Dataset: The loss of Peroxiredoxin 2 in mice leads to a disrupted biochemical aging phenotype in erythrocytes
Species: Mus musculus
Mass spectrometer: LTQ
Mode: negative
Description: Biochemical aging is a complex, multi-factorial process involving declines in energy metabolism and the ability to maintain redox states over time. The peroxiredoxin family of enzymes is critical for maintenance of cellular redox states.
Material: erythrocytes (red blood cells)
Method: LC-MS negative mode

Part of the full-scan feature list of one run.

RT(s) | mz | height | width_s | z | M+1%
9 | 245.9 | 1.4e3 | 4 | - | -
9 | 363.7 | 1.2e3 | 2 | - | -
11 | 222.1 | 1.2e3 | 13 | - | -
12 | 120.3 | 3.9e3 | 17 | - | -
12 | 329.0 | 1.0e3 | 15 | - | -
17 | 278.2 | 1.0e3 | 4 | - | -
18 | 372.7 | 1.0e3 | 5 | - | -
20 | 316.5 | 1.7e3 | 10 | - | -
20 | 294.8 | 1.1e3 | 10 | - | -
22 | 182.2 | 2.8e3 | 22 | - | -
24 | 244.4 | 1.2e3 | 3 | - | -
28 | 295.0 | 1.2e3 | 9 | - | -
29 | 247.1 | 9.8e2 | 4 | - | -
33 | 365.0 | 5.3e3 | 2 | - | -
33 | 823.2 | 2.7e3 | 2 | 1 | 45
33 | 533.0 | 1.7e3 | 3 | - | -
33 | 271.2 | 1.5e3 | 3 | - | -
33 | 369.0 | 6.4e3 | 3 | - | -
33 | 678.7 | 4.9e3 | 3 | - | -
33 | 769.0 | 2.3e3 | 3 | 1 | 36
33 | 411.2 | 1.1e3 | 2 | - | -
33 | 944.4 | 1.0e3 | 2 | - | -
34 | 400.6 | 2.7e3 | 4 | 1 | 14
34 | 156.3 | 2.6e3 | 4 | - | -
34 | 273.9 | 1.6e3 | 4 | - | -
34 | 422.2 | 1.2e3 | 3 | - | -
34 | 173.1 | 1.1e4 | 3 | - | -
34 | 154.1 | 4.5e3 | 3 | - | -
34 | 309.0 | 3.8e3 | 3 | - | -
34 | 456.6 | 2.9e3 | 2 | - | -
34 | 291.1 | 2.3e3 | 3 | 1 | 20
34 | 524.8 | 1.9e3 | 3 | - | -
34 | 298.2 | 1.7e3 | 2 | - | -
35 | 463.9 | 9.0e3 | 4 | 1 | 24
35 | 336.1 | 6.8e3 | 3 | - | -
35 | 426.1 | 6.6e3 | 3 | - | -
35 | 275.1 | 5.9e3 | 3 | - | -
35 | 376.8 | 3.6e3 | 3 | - | -
35 | 665.2 | 2.6e3 | 3 | - | -
35 | 371.0 | 1.8e3 | 2 | - | -
